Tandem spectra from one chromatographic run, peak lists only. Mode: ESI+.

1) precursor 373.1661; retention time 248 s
119.051; 9 | 131.048; 7 | 133.063; 9 | 145.059; 18 | 147.074; 8 | 157.056; 9 | 159.071; 20 | 171.067; 9 | 173.082; 7 | 185.078; 11 | 199.091; 15 | 209.072; 6 | 213.102; 19 | 227.077; 8 | 227.115; 15 | 239.111; 16 | 245.083; 16 | 254.129; 21 | 255.135; 8 | 273.106; 11 | 355.161; 100 | 356.164; 20

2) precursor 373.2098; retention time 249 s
131.063; 10 | 133.078; 9 | 145.076; 23 | 147.092; 13 | 157.074; 11 | 159.090; 19 | 171.087; 11 | 173.103; 9 | 185.101; 16 | 199.114; 22 | 209.096; 9 | 213.127; 22 | 227.105; 9 | 227.140; 17 | 239.139; 18 | 245.111; 16 | 247.126; 9 | 254.160; 19 | 255.165; 9 | 273.138; 11 | 355.203; 100 | 356.206; 21

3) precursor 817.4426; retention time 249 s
102.050; 6 | 117.071; 2 | 124.059; 7 | 133.064; 11 | 144.052; 2 | 146.069; 6 | 155.072; 2 | 166.060; 1 | 168.078; 2 | 177.082; 9 | 213.127; 2 | 221.101; 2 | 245.112; 3 | 319.188; 2 | 337.194; 5 | 355.203; 100 | 356.206; 25 | 357.208; 3 | 373.210; 57 | 374.213; 12 | 375.216; 2 | 391.215; 2

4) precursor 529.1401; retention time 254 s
102.032; 83 | 113.022; 9 | 115.036; 9 | 117.052; 14 | 124.039; 56 | 131.014; 9 | 133.041; 100 | 134.045; 8 | 137.983; 8 | 142.038; 7 | 146.045; 34 | 155.045; 16 | 168.048; 12 | 175.034; 5 | 177.052; 55 | 184.047; 5 | 221.060; 7 | 232.989; 5 | 249.026; 6 | 355.143; 11 | 402.688; 6 | 525.110; 5

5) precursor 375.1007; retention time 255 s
131.041; 16 | 133.054; 15 | 143.036; 14 | 145.051; 20 | 147.066; 17 | 157.047; 12 | 159.062; 26 | 171.057; 13 | 185.069; 17 | 187.085; 16 | 199.080; 36 | 213.091; 21 | 227.064; 16 | 227.102; 18 | 239.098; 22 | 245.069; 17 | 254.116; 24 | 255.122; 16 | 273.090; 16 | 337.137; 12 | 355.141; 100 | 356.145; 26

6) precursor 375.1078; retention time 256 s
119.048; 22 | 133.057; 21 | 135.075; 35 | 145.055; 37 | 147.069; 42 | 159.066; 41 | 161.081; 42 | 185.072; 19 | 199.084; 26 | 213.096; 32 | 215.109; 22 | 227.069; 19 | 239.102; 37 | 245.076; 24 | 247.089; 21 | 254.120; 36 | 255.127; 20 | 321.153; 18 | 339.159; 26 | 355.148; 100 | 356.151; 20 | 357.163; 44

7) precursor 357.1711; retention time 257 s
105.037; 36 | 107.054; 30 | 119.050; 70 | 121.065; 46 | 131.045; 30 | 133.062; 62 | 135.076; 54 | 145.057; 37 | 147.073; 100 | 149.088; 48 | 159.069; 60 | 161.084; 63 | 175.094; 33 | 187.091; 36 | 189.108; 46 | 201.103; 47 | 211.082; 31 | 215.115; 80 | 229.091; 45 | 247.095; 72 | 261.106; 41 | 357.172; 81

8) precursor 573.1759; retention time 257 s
89.033; 4 | 102.037; 68 | 113.027; 5 | 117.057; 8 | 124.043; 58 | 133.046; 100 | 134.050; 4 | 137.991; 4 | 144.031; 7 | 146.050; 48 | 155.052; 16 | 159.051; 8 | 166.041; 5 | 168.055; 16 | 175.042; 5 | 177.060; 43 | 190.063; 5 | 199.034; 5 | 221.073; 7 | 239.075; 5 | 265.083; 5 | 525.132; 4

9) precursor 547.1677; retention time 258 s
89.033; 6 | 102.036; 67 | 117.056; 7 | 124.043; 41 | 133.046; 100 | 139.007; 6 | 144.033; 8 | 144.972; 7 | 146.050; 29 | 152.014; 8 | 155.054; 23 | 159.999; 5 | 168.056; 11 | 174.018; 13 | 175.041; 6 | 177.059; 40 | 178.064; 7 | 218.035; 6 | 221.074; 18 | 349.081; 6 | 481.121; 6 | 527.943; 8

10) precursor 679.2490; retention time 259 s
102.043; 65 | 111.046; 4 | 113.033; 4 | 115.048; 5 | 117.063; 9 | 124.051; 52 | 131.038; 6 | 133.055; 100 | 134.059; 7 | 144.043; 8 | 146.059; 53 | 155.062; 22 | 159.063; 4 | 166.050; 6 | 168.067; 17 | 175.054; 7 | 177.070; 59 | 178.074; 7 | 188.058; 5 | 190.075; 8 | 199.078; 6 | 221.085; 11

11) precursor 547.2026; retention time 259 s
102.044; 43 | 111.047; 10 | 124.052; 41 | 131.027; 12 | 133.054; 100 | 134.059; 16 | 137.031; 8 | 139.020; 11 | 144.042; 9 | 145.068; 7 | 146.059; 36 | 152.023; 7 | 155.063; 18 | 174.029; 9 | 177.071; 49 | 196.041; 8 | 204.020; 7 | 221.084; 11 | 305.086; 7 | 371.148; 7 | 403.114; 7 | 525.167; 7

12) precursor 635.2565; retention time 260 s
102.047; 55 | 111.050; 5 | 113.037; 4 | 115.052; 4 | 117.068; 6 | 124.056; 53 | 131.041; 5 | 133.059; 100 | 134.061; 5 | 137.036; 8 | 144.048; 7 | 146.065; 32 | 152.029; 5 | 155.068; 14 | 166.057; 6 | 168.073; 13 | 174.038; 5 | 175.060; 4 | 177.076; 48 | 188.065; 4 | 196.045; 4 | 221.094; 14

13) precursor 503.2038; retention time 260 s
87.015; 15 | 102.046; 84 | 111.052; 29 | 124.056; 41 | 128.021; 16 | 131.042; 15 | 133.061; 100 | 146.063; 28 | 149.063; 20 | 155.069; 23 | 165.072; 16 | 166.058; 16 | 167.047; 15 | 175.060; 21 | 177.077; 54 | 196.045; 32 | 207.017; 26 | 221.096; 22 | 355.192; 18 | 363.209; 15 | 413.176; 28 | 469.143; 21

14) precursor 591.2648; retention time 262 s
102.051; 73 | 113.043; 13 | 117.073; 18 | 124.060; 56 | 131.051; 11 | 133.065; 94 | 137.042; 11 | 144.056; 13 | 146.070; 54 | 155.074; 16 | 160.019; 11 | 163.119; 11 | 175.120; 22 | 177.084; 50 | 180.072; 25 | 181.091; 17 | 201.132; 22 | 215.144; 23 | 275.154; 15 | 303.120; 15 | 357.222; 100 | 358.224; 27

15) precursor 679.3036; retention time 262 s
102.052; 60 | 115.058; 6 | 117.072; 9 | 124.061; 57 | 131.050; 13 | 133.065; 100 | 134.068; 16 | 144.055; 11 | 146.070; 55 | 155.074; 15 | 159.076; 8 | 166.063; 12 | 168.080; 19 | 175.067; 13 | 177.084; 80 | 178.088; 9 | 188.074; 6 | 190.089; 7 | 199.092; 9 | 221.103; 20 | 233.029; 6 | 254.101; 6

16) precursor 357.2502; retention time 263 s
95.077; 24 | 105.061; 37 | 107.076; 48 | 109.093; 52 | 119.076; 41 | 121.091; 44 | 133.090; 57 | 135.106; 100 | 145.088; 53 | 147.104; 80 | 149.120; 42 | 159.104; 52 | 161.119; 88 | 173.118; 23 | 175.133; 60 | 189.149; 31 | 195.122; 23 | 201.148; 53 | 215.161; 59 | 247.148; 32 | 257.206; 25 | 357.249; 85

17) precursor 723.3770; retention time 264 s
102.059; 42 | 113.050; 7 | 115.065; 6 | 117.083; 8 | 124.070; 38 | 133.075; 100 | 144.064; 21 | 146.082; 41 | 152.050; 7 | 155.086; 21 | 159.086; 7 | 166.076; 20 | 168.092; 16 | 175.081; 8 | 177.096; 49 | 188.089; 8 | 190.104; 6 | 199.109; 12 | 221.119; 20 | 232.108; 12 | 245.116; 6 | 287.122; 7

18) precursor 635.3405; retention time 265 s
102.061; 70 | 111.065; 10 | 117.084; 12 | 124.072; 36 | 131.060; 10 | 133.077; 100 | 134.080; 15 | 144.067; 18 | 146.084; 47 | 155.088; 15 | 161.055; 11 | 164.090; 10 | 168.094; 11 | 177.100; 40 | 178.105; 17 | 188.091; 14 | 221.125; 17 | 233.054; 12 | 277.079; 11 | 357.251; 18 | 393.181; 11 | 411.172; 18

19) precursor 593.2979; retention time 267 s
102.061; 6 | 121.081; 2 | 124.070; 6 | 128.062; 2 | 133.078; 9 | 134.084; 2 | 155.085; 3 | 160.042; 3 | 166.077; 2 | 168.095; 2 | 177.104; 4 | 180.091; 100 | 181.096; 14 | 291.155; 2 | 303.152; 63 | 304.155; 10 | 305.162; 3 | 343.145; 15 | 344.149; 6 | 345.153; 2 | 357.254; 2 | 468.219; 8

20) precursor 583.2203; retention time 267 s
102.061; 65 | 113.050; 20 | 124.075; 59 | 133.077; 91 | 146.087; 22 | 174.059; 23 | 177.102; 80 | 221.123; 20 | 251.103; 47 | 297.106; 20 | 299.120; 32 | 343.109; 39 | 344.109; 37 | 431.216; 21 | 449.228; 33 | 467.243; 25 | 532.307; 24 | 553.173; 25 | 568.200; 30 | 569.198; 29 | 581.295; 22 | 583.215; 100

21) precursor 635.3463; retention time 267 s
102.061; 51 | 111.064; 29 | 115.067; 12 | 117.082; 12 | 124.073; 63 | 131.060; 13 | 133.078; 100 | 144.068; 14 | 146.086; 39 | 168.096; 31 | 177.102; 67 | 182.050; 18 | 190.109; 21 | 199.113; 15 | 221.129; 12 | 233.057; 15 | 288.141; 15 | 349.162; 12 | 355.116; 11 | 357.255; 18 | 450.225; 14 | 569.283; 11

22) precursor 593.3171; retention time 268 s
102.065; 10 | 110.095; 3 | 124.074; 5 | 133.082; 9 | 146.089; 6 | 155.090; 2 | 166.083; 3 | 168.103; 3 | 177.105; 7 | 180.097; 100 | 181.099; 15 | 182.101; 3 | 221.130; 3 | 240.139; 3 | 301.142; 4 | 303.162; 54 | 304.164; 11 | 343.156; 10 | 344.165; 10 | 345.162; 3 | 468.233; 9 | 469.236; 3

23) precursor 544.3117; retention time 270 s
136.036; 11 | 154.045; 9 | 159.113; 12 | 185.126; 9 | 192.060; 12 | 199.143; 13 | 209.126; 20 | 213.158; 13 | 218.075; 16 | 227.136; 25 | 227.174; 9 | 236.085; 31 | 293.221; 8 | 295.234; 9 | 319.234; 30 | 337.243; 76 | 338.247; 17 | 380.175; 9 | 490.283; 100 | 491.284; 33 | 492.287; 9 | 508.291; 12

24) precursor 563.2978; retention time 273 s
131.089; 18 | 133.089; 12 | 159.114; 22 | 177.108; 14 | 199.149; 15 | 213.163; 24 | 218.078; 15 | 227.140; 16 | 228.145; 13 | 236.090; 46 | 262.120; 15 | 265.196; 12 | 319.243; 13 | 320.256; 13 | 337.252; 48 | 380.187; 15 | 490.293; 100 | 490.361; 14 | 491.296; 28 | 508.301; 13 | 546.247; 15 | 548.292; 40

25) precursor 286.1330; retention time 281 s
112.071; 4 | 115.050; 36 | 116.054; 4 | 117.064; 2 | 127.050; 2 | 134.089; 3 | 135.038; 38 | 136.040; 5 | 143.044; 27 | 144.049; 4 | 150.089; 1 | 151.093; 6 | 155.052; 2 | 159.039; 11 | 160.040; 1 | 171.038; 26 | 172.040; 5 | 173.052; 13 | 201.047; 100 | 202.050; 16 | 203.052; 3 | 286.133; 13

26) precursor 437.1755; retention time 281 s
93.066; 5 | 128.986; 6 | 145.095; 10 | 155.061; 5 | 159.117; 5 | 161.130; 6 | 166.082; 6 | 190.987; 5 | 197.958; 6 | 233.064; 5 | 239.133; 5 | 266.081; 5 | 288.139; 5 | 298.128; 5 | 314.924; 5 | 321.195; 6 | 327.154; 7 | 350.967; 5 | 373.325; 5 | 399.304; 9 | 421.819; 5 | 437.176; 100

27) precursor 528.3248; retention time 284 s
121.099; 22 | 133.099; 18 | 135.115; 26 | 147.114; 21 | 149.131; 28 | 159.114; 16 | 161.130; 35 | 163.109; 22 | 163.145; 19 | 175.145; 38 | 177.125; 33 | 191.140; 16 | 201.161; 29 | 215.176; 31 | 218.077; 29 | 236.089; 53 | 321.252; 29 | 330.165; 17 | 339.263; 59 | 340.266; 19 | 492.304; 100 | 493.306; 38

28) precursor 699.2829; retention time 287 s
131.061; 2 | 133.085; 8 | 137.027; 6 | 166.091; 2 | 168.109; 3 | 177.114; 4 | 201.050; 2 | 218.085; 2 | 286.145; 12 | 287.145; 3 | 308.120; 6 | 437.192; 3 | 438.194; 2 | 489.232; 2 | 503.245; 4 | 562.256; 33 | 563.263; 19 | 564.266; 6 | 565.270; 2 | 566.280; 2 | 627.275; 3 | 699.284; 100

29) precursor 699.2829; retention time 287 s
110.062; 3 | 124.078; 4 | 133.088; 5 | 137.026; 8 | 139.024; 2 | 166.091; 4 | 177.112; 3 | 201.049; 3 | 286.147; 7 | 287.147; 4 | 437.191; 3 | 438.195; 3 | 503.242; 3 | 504.244; 4 | 518.263; 3 | 562.256; 27 | 563.261; 32 | 564.264; 9 | 565.268; 4 | 586.234; 3 | 620.303; 3 | 699.281; 100

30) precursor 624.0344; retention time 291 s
125.992; 1 | 245.939; 2 | 267.941; 1 | 269.937; 1 | 289.940; 1 | 331.955; 3 | 333.952; 1 | 351.960; 2 | 353.957; 1 | 393.974; 3 | 413.977; 2 | 415.971; 3 | 455.985; 4 | 457.984; 2 | 475.991; 5 | 477.987; 6 | 478.988; 2 | 540.005; 16 | 541.004; 2 | 558.014; 6 | 622.029; 100 | 624.032; 3

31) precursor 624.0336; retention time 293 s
125.991; 1 | 268.933; 1 | 269.934; 1 | 291.940; 2 | 331.955; 2 | 351.960; 2 | 353.959; 1 | 373.962; 1 | 393.970; 4 | 413.980; 2 | 415.971; 3 | 455.991; 3 | 457.984; 2 | 475.994; 3 | 477.989; 9 | 540.007; 14 | 541.008; 4 | 558.018; 5 | 622.029; 100 | 624.034; 5

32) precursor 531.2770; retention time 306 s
91.053; 1 | 104.061; 1 | 105.071; 2 | 107.086; 4 | 111.044; 3 | 117.069; 2 | 118.087; 12 | 119.086; 100 | 120.089; 14 | 129.055; 3 | 133.065; 20 | 134.068; 3 | 135.081; 9 | 136.083; 1 | 173.095; 1 | 177.092; 1 | 199.111; 2 | 235.146; 2 | 263.129; 14 | 264.133; 2 | 339.265; 1 | 531.277; 1

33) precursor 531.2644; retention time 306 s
91.052; 3 | 103.051; 2 | 104.058; 3 | 105.066; 2 | 107.083; 5 | 111.041; 2 | 115.054; 1 | 117.068; 2 | 118.083; 12 | 119.083; 100 | 120.086; 12 | 129.052; 3 | 133.063; 25 | 133.098; 2 | 135.078; 7 | 157.097; 2 | 171.112; 1 | 177.088; 2 | 199.105; 2 | 236.088; 2 | 263.123; 12 | 264.128; 3

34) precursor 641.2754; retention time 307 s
119.084; 44 | 120.084; 10 | 133.082; 11 | 144.022; 15 | 153.027; 15 | 161.008; 9 | 161.093; 18 | 166.036; 42 | 175.040; 24 | 178.055; 12 | 211.057; 10 | 227.074; 12 | 233.072; 84 | 278.092; 10 | 300.106; 100 | 302.104; 9 | 367.139; 48 | 368.139; 15 | 437.183; 26 | 453.145; 12 | 471.161; 19 | 472.164; 9

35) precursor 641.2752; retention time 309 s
119.084; 37 | 120.028; 10 | 120.085; 9 | 144.023; 12 | 153.028; 21 | 166.036; 32 | 175.040; 18 | 186.045; 11 | 233.072; 72 | 236.086; 15 | 242.075; 11 | 257.027; 11 | 275.036; 9 | 300.106; 100 | 301.109; 13 | 367.142; 18 | 391.099; 18 | 434.176; 12 | 437.185; 40 | 438.184; 13 | 471.156; 15 | 525.168; 17

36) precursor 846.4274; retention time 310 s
107.083; 3 | 119.084; 100 | 120.087; 6 | 129.053; 3 | 133.062; 3 | 135.078; 37 | 136.081; 3 | 147.062; 7 | 173.090; 2 | 233.073; 4 | 281.134; 31 | 282.137; 7 | 295.114; 2 | 300.106; 14 | 367.142; 7 | 415.205; 90 | 416.208; 24 | 417.211; 4 | 432.233; 4 | 434.179; 5 | 437.187; 79 | 438.189; 3

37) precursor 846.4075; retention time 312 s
107.084; 3 | 111.040; 4 | 119.081; 82 | 120.084; 14 | 129.050; 6 | 135.076; 41 | 136.078; 7 | 147.060; 6 | 233.066; 4 | 281.128; 29 | 282.134; 5 | 295.108; 4 | 300.101; 13 | 367.135; 13 | 397.187; 3 | 415.196; 82 | 416.199; 20 | 417.197; 4 | 432.220; 4 | 434.169; 6 | 437.177; 100 | 438.177; 4

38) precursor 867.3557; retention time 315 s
119.086; 3 | 124.078; 2 | 133.087; 2 | 177.111; 3 | 201.085; 2 | 215.139; 2 | 227.777; 2 | 263.135; 2 | 415.216; 3 | 437.186; 3 | 439.200; 2 | 451.360; 2 | 452.302; 2 | 453.161; 100 | 454.164; 33 | 455.159; 12 | 455.225; 2 | 456.163; 6 | 573.337; 2 | 573.694; 2 | 625.405; 2 | 639.698; 2

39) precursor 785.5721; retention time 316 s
135.112; 5 | 146.091; 4 | 147.113; 4 | 161.129; 4 | 175.144; 4 | 181.117; 3 | 189.155; 4 | 195.130; 6 | 221.147; 5 | 243.205; 3 | 257.220; 6 | 289.207; 4 | 315.231; 4 | 339.258; 5 | 340.268; 5 | 357.269; 100 | 358.272; 20 | 431.231; 3 | 437.181; 11 | 438.187; 5 | 514.365; 3 | 529.111; 3

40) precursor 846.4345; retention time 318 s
104.060; 2 | 107.085; 2 | 111.042; 3 | 119.085; 60 | 120.090; 3 | 133.065; 5 | 135.079; 22 | 136.084; 3 | 147.064; 7 | 281.134; 20 | 282.139; 6 | 295.112; 3 | 367.148; 3 | 397.199; 2 | 415.207; 73 | 416.213; 18 | 417.213; 3 | 432.239; 4 | 434.185; 2 | 437.189; 100 | 438.191; 4 | 567.147; 2

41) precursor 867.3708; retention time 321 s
119.087; 3 | 133.060; 3 | 136.041; 3 | 237.146; 3 | 337.101; 3 | 379.043; 3 | 436.528; 3 | 437.190; 10 | 438.224; 3 | 444.354; 3 | 453.167; 100 | 453.230; 4 | 454.172; 24 | 455.169; 18 | 456.170; 3 | 457.103; 3 | 484.666; 3 | 488.147; 3 | 503.042; 3 | 525.675; 3 | 531.168; 3 | 610.222; 3

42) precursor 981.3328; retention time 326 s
119.083; 7 | 133.084; 5 | 233.044; 5 | 319.092; 7 | 339.086; 5 | 354.066; 4 | 401.362; 8 | 433.069; 7 | 437.180; 11 | 438.191; 5 | 453.153; 5 | 471.157; 8 | 472.161; 5 | 473.154; 9 | 474.155; 5 | 491.164; 6 | 567.139; 100 | 567.219; 6 | 568.141; 26 | 568.221; 5 | 569.154; 10 | 586.145; 5

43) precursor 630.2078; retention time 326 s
102.066; 17 | 119.082; 19 | 148.035; 19 | 158.047; 21 | 159.109; 17 | 166.039; 41 | 167.048; 18 | 181.018; 23 | 233.070; 25 | 234.138; 17 | 300.107; 16 | 301.147; 21 | 331.124; 100 | 333.130; 16 | 377.082; 33 | 387.182; 28 | 388.190; 16 | 433.143; 34 | 434.155; 20 | 437.183; 39 | 449.247; 18 | 465.167; 48

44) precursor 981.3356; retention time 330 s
102.068; 6 | 122.088; 7 | 131.072; 6 | 185.007; 6 | 232.117; 6 | 317.013; 7 | 337.090; 11 | 357.095; 6 | 412.164; 6 | 433.026; 7 | 433.071; 27 | 437.184; 9 | 451.087; 8 | 453.146; 12 | 454.156; 6 | 471.157; 19 | 473.155; 16 | 529.080; 6 | 567.142; 100 | 568.146; 53 | 569.148; 6 | 586.513; 7

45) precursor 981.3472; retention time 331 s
119.083; 9 | 166.084; 5 | 233.041; 6 | 293.070; 6 | 298.956; 9 | 337.100; 7 | 339.085; 8 | 355.097; 6 | 357.100; 5 | 433.074; 27 | 437.191; 8 | 453.152; 12 | 454.161; 7 | 471.162; 20 | 473.164; 12 | 491.187; 7 | 567.147; 100 | 567.215; 7 | 568.146; 32 | 568.219; 6 | 569.167; 7 | 585.157; 7

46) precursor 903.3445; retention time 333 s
301.118; 11 | 319.082; 11 | 335.867; 11 | 337.094; 23 | 355.071; 14 | 437.201; 38 | 438.197; 12 | 453.165; 55 | 454.168; 19 | 471.173; 48 | 489.140; 100 | 489.290; 15 | 490.149; 28 | 490.231; 11 | 491.138; 25 | 491.295; 13 | 492.141; 15 | 507.149; 31 | 507.307; 10 | 508.148; 10 | 562.098; 11 | 867.374; 11

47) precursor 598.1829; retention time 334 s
120.043; 7 | 124.077; 4 | 147.017; 9 | 148.036; 44 | 166.046; 100 | 166.078; 4 | 167.049; 16 | 168.049; 7 | 175.022; 5 | 177.115; 4 | 200.982; 5 | 212.076; 4 | 222.139; 4 | 233.081; 4 | 320.151; 4 | 321.021; 10 | 337.089; 5 | 377.082; 28 | 378.089; 4 | 399.072; 4 | 437.182; 10 | 470.314; 4

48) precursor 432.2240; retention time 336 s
107.082; 30 | 111.015; 8 | 111.039; 8 | 117.065; 11 | 119.081; 82 | 120.083; 8 | 133.061; 11 | 135.076; 75 | 138.020; 11 | 139.027; 9 | 144.021; 24 | 147.062; 13 | 147.111; 17 | 153.027; 15 | 166.033; 100 | 167.034; 8 | 175.038; 22 | 185.005; 37 | 221.027; 8 | 233.071; 11 | 245.025; 9 | 397.300; 8

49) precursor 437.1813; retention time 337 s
107.082; 3 | 119.085; 2 | 126.025; 2 | 129.018; 3 | 130.025; 2 | 139.023; 2 | 156.029; 2 | 158.991; 2 | 161.130; 3 | 166.033; 13 | 168.033; 2 | 170.993; 3 | 175.038; 3 | 177.035; 2 | 221.024; 3 | 233.074; 3 | 259.086; 2 | 303.111; 15 | 303.163; 4 | 304.113; 5 | 415.013; 2 | 437.180; 100

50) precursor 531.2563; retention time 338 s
105.067; 12 | 119.082; 100 | 120.085; 15 | 133.064; 17 | 135.077; 8 | 135.113; 17 | 136.081; 9 | 149.126; 10 | 159.112; 11 | 161.126; 11 | 175.143; 20 | 201.159; 11 | 216.178; 7 | 236.085; 14 | 263.120; 14 | 302.129; 9 | 321.251; 8 | 330.163; 8 | 339.259; 17 | 382.187; 7 | 492.297; 15 | 493.297; 17

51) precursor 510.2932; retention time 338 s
121.094; 42 | 135.110; 33 | 136.032; 32 | 145.090; 52 | 149.125; 44 | 159.109; 44 | 161.124; 44 | 177.116; 67 | 187.139; 36 | 189.150; 45 | 201.152; 100 | 203.130; 37 | 215.168; 40 | 218.069; 48 | 229.145; 31 | 236.080; 99 | 257.173; 31 | 290.121; 47 | 316.131; 40 | 339.251; 63 | 492.285; 90 | 493.290; 41

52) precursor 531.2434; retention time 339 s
107.078; 17 | 119.079; 100 | 133.056; 31 | 135.074; 17 | 147.109; 18 | 149.124; 14 | 159.107; 14 | 161.127; 14 | 177.117; 27 | 201.153; 31 | 202.155; 14 | 215.168; 32 | 218.068; 13 | 236.079; 35 | 316.139; 17 | 321.241; 16 | 322.242; 14 | 339.247; 26 | 340.254; 18 | 492.278; 56 | 493.286; 30 | 494.287; 17

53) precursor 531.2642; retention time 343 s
103.048; 12 | 119.084; 100 | 133.061; 19 | 133.098; 12 | 135.079; 32 | 136.037; 17 | 147.113; 18 | 149.130; 12 | 163.108; 11 | 175.109; 15 | 202.160; 14 | 215.178; 19 | 219.086; 14 | 229.153; 11 | 236.088; 28 | 237.088; 11 | 238.091; 12 | 263.123; 12 | 321.250; 17 | 322.253; 17 | 492.298; 16 | 493.305; 23

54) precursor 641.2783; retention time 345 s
112.009; 13 | 133.084; 22 | 153.027; 22 | 162.033; 19 | 166.036; 99 | 167.043; 17 | 169.042; 12 | 175.041; 54 | 233.072; 100 | 236.088; 13 | 242.075; 15 | 247.058; 15 | 300.111; 44 | 313.193; 12 | 319.073; 23 | 335.136; 11 | 337.098; 15 | 353.218; 12 | 411.187; 15 | 437.187; 22 | 557.280; 13 | 639.443; 14

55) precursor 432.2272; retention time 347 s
105.068; 15 | 107.084; 27 | 110.977; 21 | 119.081; 75 | 125.010; 13 | 129.013; 13 | 133.063; 46 | 135.078; 45 | 136.081; 16 | 138.022; 22 | 140.982; 13 | 144.023; 21 | 153.026; 35 | 155.001; 16 | 166.035; 100 | 175.039; 27 | 185.009; 25 | 203.019; 15 | 233.068; 13 | 245.030; 23 | 263.091; 13 | 277.065; 17

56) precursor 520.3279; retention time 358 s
104.105; 19 | 124.997; 9 | 131.081; 4 | 166.056; 4 | 181.020; 2 | 184.070; 100 | 185.074; 9 | 240.094; 3 | 258.104; 5 | 259.106; 2 | 279.226; 3 | 284.110; 2 | 287.191; 2 | 297.217; 2 | 325.214; 2 | 335.110; 2 | 337.268; 3 | 341.232; 2 | 391.457; 2 | 502.322; 9 | 503.321; 3 | 520.328; 17

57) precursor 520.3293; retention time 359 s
93.070; 3 | 104.105; 19 | 121.095; 2 | 124.997; 10 | 125.057; 3 | 135.987; 2 | 166.059; 2 | 184.070; 100 | 185.074; 9 | 186.076; 2 | 225.162; 2 | 258.102; 4 | 331.930; 2 | 337.264; 3 | 352.251; 2 | 359.240; 4 | 437.186; 3 | 437.246; 2 | 438.194; 2 | 502.321; 4 | 503.324; 3 | 520.326; 21

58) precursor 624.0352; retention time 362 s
168.000; 1 | 269.938; 1 | 285.950; 1 | 289.941; 1 | 290.937; 1 | 311.947; 1 | 331.952; 2 | 333.955; 1 | 393.971; 3 | 395.966; 1 | 413.978; 3 | 415.969; 2 | 455.990; 3 | 457.982; 1 | 475.996; 2 | 477.987; 4 | 495.998; 1 | 540.007; 15 | 541.006; 3 | 558.015; 5 | 622.029; 100 | 624.034; 2

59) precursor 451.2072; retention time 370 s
119.086; 11 | 163.058; 10 | 180.929; 14 | 189.169; 12 | 225.015; 11 | 236.097; 10 | 243.999; 11 | 253.102; 14 | 291.152; 11 | 308.305; 12 | 311.265; 12 | 313.056; 10 | 321.076; 11 | 327.924; 12 | 341.231; 11 | 359.244; 14 | 369.212; 15 | 398.826; 11 | 405.162; 17 | 419.175; 11 | 435.283; 12 | 451.209; 100

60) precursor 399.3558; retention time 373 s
114.094; 12 | 115.959; 11 | 119.087; 12 | 125.993; 11 | 131.959; 11 | 147.079; 11 | 149.097; 11 | 157.103; 13 | 161.160; 16 | 187.010; 13 | 187.154; 13 | 194.050; 12 | 225.080; 14 | 235.146; 24 | 239.231; 17 | 257.071; 12 | 260.114; 12 | 296.294; 100 | 297.299; 35 | 311.949; 11 | 373.230; 12 | 383.273; 17

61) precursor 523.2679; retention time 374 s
96.081; 11 | 109.101; 11 | 135.082; 10 | 145.094; 11 | 155.092; 10 | 165.088; 16 | 184.074; 21 | 213.162; 10 | 239.176; 11 | 244.888; 12 | 245.124; 10 | 260.033; 10 | 299.144; 12 | 300.978; 11 | 313.112; 11 | 331.130; 10 | 344.066; 10 | 355.014; 12 | 419.732; 10 | 437.189; 12 | 438.197; 10 | 523.265; 100

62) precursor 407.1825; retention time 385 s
95.084; 18 | 131.086; 15 | 136.042; 14 | 137.925; 12 | 151.996; 13 | 153.073; 12 | 159.119; 13 | 165.019; 12 | 175.013; 27 | 175.154; 14 | 204.180; 12 | 212.182; 12 | 230.896; 13 | 234.867; 12 | 259.098; 13 | 273.107; 13 | 283.165; 21 | 285.041; 14 | 308.060; 13 | 341.234; 13 | 342.249; 13 | 407.182; 100

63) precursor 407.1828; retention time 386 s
95.098; 7 | 107.082; 8 | 128.074; 7 | 155.823; 9 | 157.113; 10 | 171.118; 11 | 175.012; 9 | 193.098; 8 | 201.014; 8 | 256.905; 8 | 272.156; 9 | 297.957; 8 | 304.179; 8 | 321.913; 8 | 323.220; 12 | 330.096; 8 | 339.223; 10 | 341.237; 9 | 351.097; 8 | 389.266; 17 | 405.303; 8 | 407.181; 100

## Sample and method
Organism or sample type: Homo sapiens
Instrument: maXis
Preparation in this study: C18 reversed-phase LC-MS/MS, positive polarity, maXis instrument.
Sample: clinical group: inflammatory bowel disease; material: stool; method: C18 LC-MS/MS, positive mode, maXis
Data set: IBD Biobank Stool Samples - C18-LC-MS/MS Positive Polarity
